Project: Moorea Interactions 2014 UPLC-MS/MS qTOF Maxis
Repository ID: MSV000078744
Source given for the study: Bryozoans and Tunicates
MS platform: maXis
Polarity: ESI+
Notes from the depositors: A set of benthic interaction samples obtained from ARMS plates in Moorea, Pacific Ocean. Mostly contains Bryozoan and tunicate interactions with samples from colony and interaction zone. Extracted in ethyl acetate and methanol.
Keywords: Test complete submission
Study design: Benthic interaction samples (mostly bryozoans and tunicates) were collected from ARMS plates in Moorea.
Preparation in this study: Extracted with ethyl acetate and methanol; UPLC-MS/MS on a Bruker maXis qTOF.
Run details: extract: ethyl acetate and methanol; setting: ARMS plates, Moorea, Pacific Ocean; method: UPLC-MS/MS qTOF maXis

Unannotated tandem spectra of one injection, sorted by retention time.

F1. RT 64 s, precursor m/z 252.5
m/e = 54.7 59.9 98.8 123.8 148.1 158.4 167.2 183.6 185.6 190.6 198.6 200.6 204.7 212.6 213.1 216.6 217.6 234.0 234.6 236.5 236.6 252.6
Abundance = 1467 1766 1348 1467 1527 1378 1198 1317 1288 1437 2576 2275 1467 1616 1708 5513 1317 1467 10000 1317 1317 2935

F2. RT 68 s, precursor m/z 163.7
m/e = 97.8 98.0 99.0 116.7 119.2 120.7 120.8 133.8 135.7 138.7 143.0 154.7 163.7
Abundance = 4075 1019 1666 4167 1759 3889 4814 10000 2222 5649 1204 5278 7871

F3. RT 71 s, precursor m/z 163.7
m/e = 88.8 89.8 92.9 96.8 96.9 97.8 97.9 99.5 106.8 106.8 108.9 115.8 118.7 124.8 125.8 133.8 133.9 142.8 145.7 152.7 153.7 163.7
Abundance = 4822 5181 3481 5269 982 4197 3660 3391 5088 892 3123 5801 3391 10000 5088 8301 2766 9106 5713 5801 3750 4822

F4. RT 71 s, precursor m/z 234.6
m/e = 69.5 94.0 104.8 120.8 122.8 124.8 129.7 134.6 145.8 151.7 156.7 156.7 168.7 175.7 179.8 183.7 185.6 216.6 234.6
Abundance = 4470 4697 3030 3257 3030 3030 3638 3333 3562 3408 3181 3562 3638 2954 3865 5454 5151 3562 10000

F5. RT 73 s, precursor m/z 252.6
m/e = 148.1 156.7 160.8 167.6 171.7 176.7 184.7 193.6 198.6 199.6 199.6 200.6 201.6 207.0 208.9 216.6 218.6 223.1 234.6 234.8 235.6 236.6
Abundance = 2771 2277 2327 2228 2673 3167 2771 2228 3762 2771 2476 2228 2327 2029 1583 7573 2079 2375 10000 2178 2129 6284

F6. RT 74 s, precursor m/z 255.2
m/e = 70.9 106.9 108.9 109.9 124.9 174.8 178.1 178.7 197.2 198.6 205.6 216.6 217.5 217.6 221.6 230.0 231.6 234.6 236.6 238.6 239.5 252.5
Abundance = 2856 2583 2527 2690 2800 2637 3242 3789 2910 4507 2583 3350 2690 4724 2583 3350 2856 10000 8735 2856 3022 6372

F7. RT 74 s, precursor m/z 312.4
m/e = 131.9 134.7 145.8 150.1 155.6 170.8 190.7 232.9 236.5 241.5 248.5 254.5 258.5 259.5 261.5 268.5 276.5 286.4 294.4 298.2 312.4 312.5
Abundance = 4568 4221 4395 1465 3706 3792 5430 1982 4480 4480 4136 4910 3706 6377 3965 4910 6548 1465 10000 3188 4050 4827

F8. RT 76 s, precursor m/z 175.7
m/e = 50.0 76.0 97.1 100.1 113.0 117.7 120.8 122.8 124.8 134.7 138.7 140.7 156.7 157.7 158.7 163.4 166.7 170.7 175.7
Abundance = 565 918 1130 141 942 1083 2095 1460 1083 1201 2542 1059 10000 1765 1788 965 989 1083 1248

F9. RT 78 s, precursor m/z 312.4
m/e = 111.9 140.8 141.7 152.7 177.8 203.6 242.5 258.5 260.5 264.5 268.5 276.4 278.5 281.4 286.4 294.4 294.7 312.3 312.4 312.5
Abundance = 3191 2332 2515 2639 3130 3191 2761 2761 3252 2454 3130 2515 3191 2515 2761 10000 1841 2393 2822 3130

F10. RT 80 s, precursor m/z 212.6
m/e = 81.2 86.3 89.3 98.3 106.8 116.7 116.8 133.8 134.3 142.8 145.7 146.1 146.2 153.8 154.7 163.7 165.7 170.7 200.6
Abundance = 5776 5566 5879 4951 9175 5464 5669 5669 5566 10000 6392 2476 1649 3196 4846 9590 6187 4951 5669

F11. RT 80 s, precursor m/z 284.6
m/e = 60.6 67.0 116.8 129.7 130.8 132.8 146.8 158.8 159.8 175.4 188.7 208.8 216.6 222.6 225.6 234.6 234.8 241.5 249.7 254.4 260.5 261.5
Abundance = 2778 2273 1768 2524 2424 1718 2020 10000 2374 2676 1818 1616 3535 1212 1566 1465 2323 1515 2627 1515 1869 2020

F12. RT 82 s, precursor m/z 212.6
m/e = 46.0 56.4 88.8 97.8 106.8 108.3 115.8 118.8 121.9 122.3 122.7 124.8 126.8 130.8 133.8 135.8 142.8 156.7 173.2 174.7 195.0
Abundance = 2837 3120 3618 3262 3689 3618 2908 3335 3972 4043 3052 4326 3689 2554 10000 3547 3689 5107 2411 3120 709

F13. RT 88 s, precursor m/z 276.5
m/e = 152.7 155.7 171.2 188.6 188.7 194.6 195.6 198.6 199.6 216.6 230.6 231.6 232.6 234.6 234.6 235.6 236.6 237.9
Abundance = 5747 3916 3416 2915 3999 10000 5332 6831 2749 3499 2749 3916 2832 6245 3333 4751 4250 1166

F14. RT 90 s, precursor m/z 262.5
m/e = 59.1 97.8 120.9 136.7 141.8 164.0 168.6 173.2 183.0 183.7 192.6 197.6 198.6 200.6 204.8 216.6 218.6 232.6 234.6 236.6 239.7 244.5
Abundance = 4658 4856 3689 3787 5337 4080 4465 5825 3010 3496 5825 5923 6113 3591 2329 4080 6309 3979 10000 4368 3787 4272

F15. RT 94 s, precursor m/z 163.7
m/e = 57.6 90.8 99.1 100.9 112.3 115.8 116.8 119.8 122.8 124.8 128.7 133.8 134.1 134.3 135.3 136.3 142.8 143.3 143.8 145.8 152.7
Abundance = 2079 4355 5938 891 4751 4751 3662 4355 3467 5542 2771 4158 891 4553 2375 2476 10000 6138 1287 3167 2673

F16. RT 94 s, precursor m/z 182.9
m/e = 78.1 97.8 97.8 106.8 115.8 120.8 120.9 124.8 126.8 133.8 134.0 134.0 134.7 134.8 138.7 142.8 144.8 148.7 156.7 170.7 174.7
Abundance = 950 4971 3240 5474 2793 2627 726 2849 2849 10000 838 838 6704 2959 3184 6313 614 2681 2849 3965 4915

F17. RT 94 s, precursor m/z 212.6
m/e = 61.4 97.8 99.8 106.8 115.8 118.0 124.7 132.9 133.7 133.8 135.0 140.7 142.8 143.3 143.7 153.7 155.7 158.7 170.8 172.7
Abundance = 3831 4683 4470 4187 7876 2979 4609 3191 4043 10000 1205 3760 7163 3477 3972 3264 3972 3049 2483 3972

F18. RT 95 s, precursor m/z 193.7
m/e = 97.8 110.5 111.1 116.7 120.7 133.8 134.7 135.0 137.7 138.7 152.7 153.2 158.7 166.7 169.8 172.7 189.5
Abundance = 2307 2087 3735 10000 2747 3516 6704 4724 1208 6924 3516 6484 2637 3186 5386 4285 549

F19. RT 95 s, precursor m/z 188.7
m/e = 47.8 84.8 85.1 102.8 116.7 117.9 122.5 128.8 134.7 138.7 138.7 140.7 153.7 156.7 158.7 163.8 174.7 177.7
Abundance = 5000 4668 3667 4333 7451 3667 4668 5220 10000 4556 5220 7671 5112 5894 5444 5220 4333 4556

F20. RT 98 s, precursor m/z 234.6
m/e = 68.9 72.3 79.7 106.8 115.8 130.8 133.8 142.2 146.7 146.7 148.8 156.7 168.7 182.6 198.6 200.9 209.6 216.6 234.6
Abundance = 2827 3984 3840 3914 3406 3335 3696 3696 3984 3984 3118 3188 3479 3840 5508 1813 3914 3840 10000

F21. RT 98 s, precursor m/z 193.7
m/e = 49.8 86.4 116.7 134.7 134.8 147.9 148.8 152.2 152.7 156.7 158.7 164.6
Abundance = 2856 5049 10000 2666 4382 5049 4097 5903 2856 3237 1143 2952

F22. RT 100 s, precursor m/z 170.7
m/e = 104.0 108.8 108.9 113.9 115.8 116.3 116.8 124.8 125.8 128.8 129.2 133.8 134.2 134.7 142.8 152.7 154.7 156.7 158.7 165.0 170.7
Abundance = 4475 4124 1228 3862 4387 4302 4387 4475 3596 2983 1141 3948 4563 9478 10000 4824 3071 4824 3511 4124 2983

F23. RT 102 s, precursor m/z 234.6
m/e = 77.2 101.8 115.9 124.8 125.4 128.8 139.8 154.7 158.8 165.7 172.9 174.8 178.6 179.6 180.9 186.6 191.6 192.6 194.6 198.6 216.6 234.6
Abundance = 3118 3262 2900 5361 3696 870 3552 4131 3333 3552 3406 942 3333 3333 2391 3552 3044 3696 3406 10000 5288 5435

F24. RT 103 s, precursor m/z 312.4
m/e = 130.9 154.9 190.8 196.6 200.6 223.0 224.5 224.5 230.6 237.5 258.5 260.5 261.5 270.5 272.5 277.5 294.4 296.4 310.4 312.4
Abundance = 1099 4287 3738 4617 4177 4617 5718 4839 4507 6377 10000 6597 7803 4724 6377 4839 7256 4067 4724 5386

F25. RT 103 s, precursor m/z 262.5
m/e = 152.7 154.7 156.7 157.8 168.6 179.7 182.2 198.6 198.6 198.8 215.0 215.8 218.6 219.6 222.6 229.8 234.6 236.5 238.6 244.5 249.5 252.6
Abundance = 3589 3589 3333 2820 4700 4358 2820 3420 3333 4102 769 3503 3677 5044 3247 2051 10000 4956 3503 3677 3760 3247

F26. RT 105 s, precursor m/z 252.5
m/e = 48.0 84.0 92.1 120.8 132.6 146.7 176.7 198.6 208.1 213.6 216.6 217.6 218.6 219.6 228.1 230.5 232.6 234.6 235.6 236.6 241.2 252.5
Abundance = 1182 1013 1224 2111 2617 1985 1941 7344 1013 2279 6880 2111 3462 2236 1436 1941 2152 10000 2068 3164 1309 4897

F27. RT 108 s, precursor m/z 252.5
m/e = 100.0 103.9 104.9 120.5 121.9 124.8 130.8 136.9 155.7 156.5 187.2 198.6 199.6 199.6 212.7 216.6 226.6 232.6 234.6 235.6 237.6 252.5
Abundance = 2166 2993 2546 3823 2292 3313 3250 2866 2739 2676 3120 6499 2993 3503 2930 10000 2803 3313 8979 6113 2676 3757

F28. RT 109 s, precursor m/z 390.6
m/e = 148.8 234.5 248.5 248.8 261.1 274.6 282.4 291.4 295.5 300.9 302.4 316.4 332.3 332.4 334.3 338.8 340.7 345.3 347.3 354.3 374.3 386.7
Abundance = 3269 3655 3557 3076 4519 3655 5000 4712 3557 3462 5386 4231 3462 3655 3655 4712 4905 3557 3269 10000 3269 3364

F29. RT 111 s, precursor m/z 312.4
m/e = 63.6 134.8 157.9 196.8 204.6 220.5 234.5 257.5 258.5 261.5 263.5 276.5 277.5 278.5 282.0 283.5 289.4 290.9 294.4 294.5 295.4
Abundance = 3062 3872 2070 1531 3423 3604 4233 3152 7476 3242 3152 6396 3242 3604 2791 3694 3965 2974 10000 3782 3242

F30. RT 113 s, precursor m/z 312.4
m/e = 75.9 104.9 130.8 144.5 148.8 152.7 176.7 218.5 219.6 248.5 258.5 259.2 259.5 261.5 276.4 276.5 278.5 287.4 294.4 295.4 299.4 312.7
Abundance = 3037 3215 2322 6431 4556 4465 5088 4109 4465 4019 5088 2859 3840 4019 3484 10000 4197 4197 9287 3394 4465 2947

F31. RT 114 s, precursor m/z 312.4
m/e = 112.0 133.3 152.4 153.8 158.8 180.3 214.6 215.5 216.5 242.5 245.5 252.7 258.1 258.5 260.5 276.5 277.5 284.3 287.4 294.4 295.4
Abundance = 314 1541 1886 1509 817 1257 1163 1447 1227 2546 1069 786 1194 1227 1415 2201 1100 1415 1163 10000 2169

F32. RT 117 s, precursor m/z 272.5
m/e = 48.7 101.9 136.7 146.8 148.8 148.9 158.7 176.9 188.6 198.6 198.6 206.6 209.6 216.6 223.6 224.5 228.6 234.6 255.8 256.8
Abundance = 6025 860 5811 2690 4194 4409 4949 1292 3657 2043 4626 4949 6348 10000 3333 3228 4517 8926 4302 1720

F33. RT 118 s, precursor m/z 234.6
m/e = 76.1 78.8 89.7 116.7 120.8 125.7 132.8 134.7 156.0 157.8 174.7 176.7 180.6 196.7 198.6 199.6 201.1 209.6 221.6 223.2 231.6 234.6
Abundance = 3794 4138 4312 3882 4138 5000 3447 4482 4138 3191 4226 3708 3965 4312 9224 6123 4138 3621 4226 5435 5605 10000

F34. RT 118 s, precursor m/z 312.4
m/e = 47.5 54.8 136.2 149.8 158.7 169.8 225.5 231.6 260.5 262.5 272.4 276.5 288.5 292.6 294.4 299.4 312.4
Abundance = 3208 3303 4907 3489 3396 3208 3489 4624 10000 4812 3962 3208 4531 3962 7075 3870 6040

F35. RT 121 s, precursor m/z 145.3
m/e = 61.4 88.8 97.8 106.8 115.8 116.7 116.8 120.7 124.8 133.8 134.3 134.7 139.2 142.8
Abundance = 4243 10000 1415 2930 3738 5054 4446 3030 5054 7075 5859 3232 5562 5356

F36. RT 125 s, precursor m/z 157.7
m/e = 88.8 97.8 102.9 103.2 111.1 114.9 115.8 116.7 117.0 117.8 118.7 121.9 124.8 131.6 133.8 134.3 134.7 138.8 142.8 145.7 152.7
Abundance = 3887 3413 4285 3809 2222 1984 7144 3967 793 3887 4045 3809 9438 3809 10000 4204 3333 4204 7300 4524 6108

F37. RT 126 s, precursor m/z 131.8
m/e = 101.5 115.8 117.7
Abundance = 10000 7734 7168

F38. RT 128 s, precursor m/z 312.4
m/e = 148.8 169.1 181.3 190.2 190.6 194.1 216.6 218.5 226.5 234.0 236.5 250.5 251.5 252.9 258.5 276.5 277.5 282.4 294.4 296.4 299.4 312.4
Abundance = 2627 3813 3303 2032 3643 1863 3643 3474 3303 3474 3303 3557 5254 1355 7705 6860 4065 3899 10000 3899 4490 3643

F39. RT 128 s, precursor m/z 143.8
m/e = 88.8 106.8 107.3 115.8 116.5 116.7 124.8 124.9 133.8 134.0 134.7
Abundance = 4414 3694 4324 10000 1621 1710 3962 1261 1531 991 4683

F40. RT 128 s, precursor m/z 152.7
m/e = 60.5 66.6 95.9 107.8 116.7 119.6 121.0 134.7 152.7
Abundance = 2617 2671 1047 1571 5444 2041 262 10000 2041

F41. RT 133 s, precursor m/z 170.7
m/e = 46.2 84.0 88.8 97.8 106.9 107.8 110.8 115.8 116.7 125.1 127.7 133.8 133.8 134.7 141.8 142.8 152.7 152.7 153.7 161.2 164.2 170.7
Abundance = 2151 2974 2974 2151 2595 2529 3228 2783 8096 759 3037 8481 1202 10000 2720 2656 2277 2720 2910 886 4111 2783

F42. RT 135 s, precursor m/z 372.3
m/e = 162.7 196.6 202.6 212.6 214.8 219.1 221.4 241.2 242.5 251.5 281.9 285.4 290.4 298.7 306.4 308.4 319.4 320.5 336.3 354.3 355.3 357.3
Abundance = 2971 5645 3069 3762 4653 5146 3267 3762 4355 5347 4851 4355 4851 4456 3960 5444 5645 4158 5249 10000 3960 3665

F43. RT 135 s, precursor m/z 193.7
m/e = 56.8 83.1 87.8 105.6 106.8 116.7 119.9 119.9 120.8 133.8 134.7 136.8 140.7 142.8 149.8 156.7 168.7 170.7 175.9 176.7 180.8
Abundance = 2798 3521 4800 2798 4478 10000 3040 2639 3679 3120 7598 2881 5596 3921 3921 2798 2959 2720 4080 3440 2798

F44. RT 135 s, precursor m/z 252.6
m/e = 59.6 93.9 122.3 125.4 152.9 156.8 163.7 166.7 168.7 172.7 172.9 176.6 183.6 196.6 198.6 199.6 204.1 213.6 215.1 216.6 234.6 236.6
Abundance = 1356 1074 1328 1667 820 1046 1272 1356 1300 1667 706 1470 1667 1215 2742 1159 1074 1159 678 2798 10000 1244

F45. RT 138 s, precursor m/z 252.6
m/e = 46.7 71.6 122.9 130.8 141.9 151.9 156.7 163.6 163.7 170.4 172.7 198.6 200.6 212.2 214.0 216.6 217.6 218.6 220.2 234.6 235.6 252.5
Abundance = 2715 3333 1974 3025 1296 3025 2778 3210 3394 3948 3149 5557 3025 2283 1605 6357 3333 3455 2469 10000 3025 6787

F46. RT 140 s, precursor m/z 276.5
m/e = 100.6 124.8 134.7 140.7 144.3 146.9 152.7 159.9 170.7 172.6 177.6 180.6 181.7 184.6 184.6 188.7 198.6 200.9 212.1 234.6
Abundance = 4111 4678 10000 3547 4111 4514 4758 3306 4033 3386 5400 3306 3306 3386 3306 3547 3789 1290 3870 6128

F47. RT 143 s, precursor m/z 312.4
m/e = 98.8 105.4 112.2 115.1 130.8 138.1 143.8 170.2 173.7 210.6 252.7 258.5 259.5 260.5 276.5 277.5 278.5 290.9 294.4 296.4 312.4 312.5
Abundance = 2444 3333 3333 2000 3408 1704 2147 3555 3186 3628 3555 5483 2297 3481 2888 5630 3706 2666 10000 2742 7700 2815

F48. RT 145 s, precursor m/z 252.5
m/e = 48.7 54.2 96.1 116.6 117.8 122.8 134.9 140.8 184.6 198.6 199.6 204.6 209.1 216.6 218.6 221.6 234.6 235.6 239.0 242.2 244.3 252.5
Abundance = 1992 2350 1873 2471 2231 2031 1594 2191 2072 4663 2949 1992 1674 5059 2072 2072 10000 2830 1753 1195 1076 3347

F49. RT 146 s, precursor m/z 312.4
m/e = 136.8 137.8 145.7 186.6 196.8 200.7 215.1 224.7 232.5 237.5 237.5 258.5 259.5 260.5 262.0 270.5 277.5 277.5 290.4 294.4 312.4 312.7
Abundance = 2891 2312 3005 3064 2891 3640 2717 2717 3528 3179 3179 10000 2832 2717 3411 3120 3992 2832 2891 4336 4048 2371

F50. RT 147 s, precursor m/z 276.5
m/e = 59.5 90.3 101.8 119.7 129.9 134.7 143.7 152.7 165.7 183.6 189.1 198.6 200.6 216.6 217.7 234.6 235.3 236.6 239.0 248.5 254.5
Abundance = 4702 4797 4702 4797 3599 10000 6201 5503 5503 4702 4500 5000 4797 4702 4397 10000 500 5503 4099 5898 4900

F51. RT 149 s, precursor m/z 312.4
m/e = 87.8 91.9 110.7 113.9 134.0 156.7 174.7 225.5 227.5 228.5 258.5 259.5 272.4 276.5 278.5 287.4 294.4 296.4 306.4 312.4
Abundance = 2063 1063 3252 312 2063 2688 2500 2188 2937 2500 4690 2749 2438 10000 2250 2500 5439 3000 1626 2063

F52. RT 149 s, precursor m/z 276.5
m/e = 79.9 121.9 134.7 136.8 140.8 152.7 158.8 166.7 186.1 196.3 198.6 200.6 205.6 216.6 230.0 230.6 234.6 236.6 239.5 249.5 264.6
Abundance = 5000 3699 4675 5435 4783 5977 3154 4783 5107 5000 4458 4458 4021 5435 4565 4783 10000 4131 5327 3804 4348

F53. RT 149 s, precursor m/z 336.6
m/e = 203.7 214.6 215.8 216.6 224.5 230.6 231.6 233.6 240.6 242.6 264.5 270.0 272.4 273.5 284.4 290.4 292.4 294.4 320.4 326.4
Abundance = 5776 4775 3555 5000 6665 3999 3667 7886 4663 3333 4556 4556 5444 3442 3887 10000 6328 3777 4775 2666

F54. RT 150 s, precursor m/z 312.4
m/e = 108.9 126.5 130.9 187.1 194.7 194.7 203.7 226.5 232.6 234.6 245.5 247.8 258.5 264.5 269.5 270.0 273.4 278.4 288.4 294.4 296.4 299.9
Abundance = 5728 4897 4375 5415 4478 4585 5625 5000 4585 5312 5938 5518 7188 5000 5518 6040 4478 4688 4272 10000 5625 4375

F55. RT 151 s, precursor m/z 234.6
m/e = 77.0 115.8 132.8 138.7 156.7 162.7 165.6 168.7 169.7 174.7 185.9 191.9 196.6 198.6 209.6 218.6 219.6 219.9 223.7 230.6 234.6
Abundance = 2678 2810 1831 3137 3333 3201 3269 2810 3987 2876 1765 2288 2678 3137 2876 3008 2942 2483 3137 3594 10000

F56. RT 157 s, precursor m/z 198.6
m/e = 77.4 97.6 120.8 131.9 134.7 138.7 139.0 139.7 140.7 150.7 156.7 158.7 162.5 166.7 174.7 174.9 175.7 176.7 177.7
Abundance = 3210 4670 9272 2554 2773 10000 657 2703 3359 3723 6201 2773 4087 3503 9634 876 5186 2773 2920

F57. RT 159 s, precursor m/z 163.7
m/e = 97.8 98.2 102.8 106.8 118.7 124.8 133.8 134.7 134.8 138.7 139.7 142.8 144.7
Abundance = 10000 2600 4299 5200 4399 5801 6602 4299 4600 3701 3899 3501 6299

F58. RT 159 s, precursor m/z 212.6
m/e = 60.0 97.8 106.8 115.7 115.8 116.7 125.8 133.8 134.3 142.8 150.7 152.7 154.7 156.7 156.7 163.7 201.1 202.6
Abundance = 3293 3411 3113 3293 3892 3293 2754 10000 3113 4070 3354 2754 2334 2935 3054 2634 3113 2515

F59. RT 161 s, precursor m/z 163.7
m/e = 88.8 97.8 98.8 105.1 106.8 107.3 109.3 115.8 124.8 125.3 125.8 126.1 127.7 128.8 131.8 133.8 134.7 144.7 144.8 145.7
Abundance = 3147 4775 3259 1404 4438 2527 2190 3821 3088 2583 2920 955 2920 2471 2808 10000 2302 3425 1742 2808

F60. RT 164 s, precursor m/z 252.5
m/e = 97.8 98.8 128.7 130.9 132.1 136.7 138.7 140.8 146.8 155.6 156.7 180.7 198.6 200.6 211.1 216.5 216.6 217.0 217.6 218.6 234.6 252.5
Abundance = 4446 6392 4165 2964 3054 4539 4351 2964 2871 4075 5186 4539 7319 4260 4260 4722 8242 4165 4629 4260 9351 10000

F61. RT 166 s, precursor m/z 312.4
m/e = 118.9 140.7 193.6 204.1 209.8 216.6 217.5 238.5 252.0 258.5 259.5 260.5 263.5 268.5 271.5 276.5 276.8 278.5 282.9 294.4 296.4 312.4
Abundance = 4434 6182 6182 4946 4226 4741 4639 5049 6494 10000 4741 5049 6079 4534 7007 6904 4434 7627 5356 7007 5259 5356

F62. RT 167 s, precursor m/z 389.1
m/e = 109.9 115.9 142.9 145.8 184.8 230.5 247.7 261.5 269.5 272.6 278.5 313.6 315.9 326.9 328.0 328.9 355.3 355.6 357.3 357.8 378.0 387.5
Abundance = 9268 5581 4846 4846 5688 5791 5371 4951 4951 5371 6528 5054 4846 6426 6006 5894 5371 10000 5371 7476 6318 5371

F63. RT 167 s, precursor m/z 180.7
m/e = 96.8 97.8 101.8 113.8 116.7 116.8 118.8 118.8 123.8 132.8 134.7 138.8 142.7 142.8 146.8 152.7 160.7 170.7 176.7 180.7
Abundance = 2474 5361 4224 5254 4949 6387 3401 5049 4431 4741 8760 4534 3193 4534 2886 10000 3606 3916 4329 2783
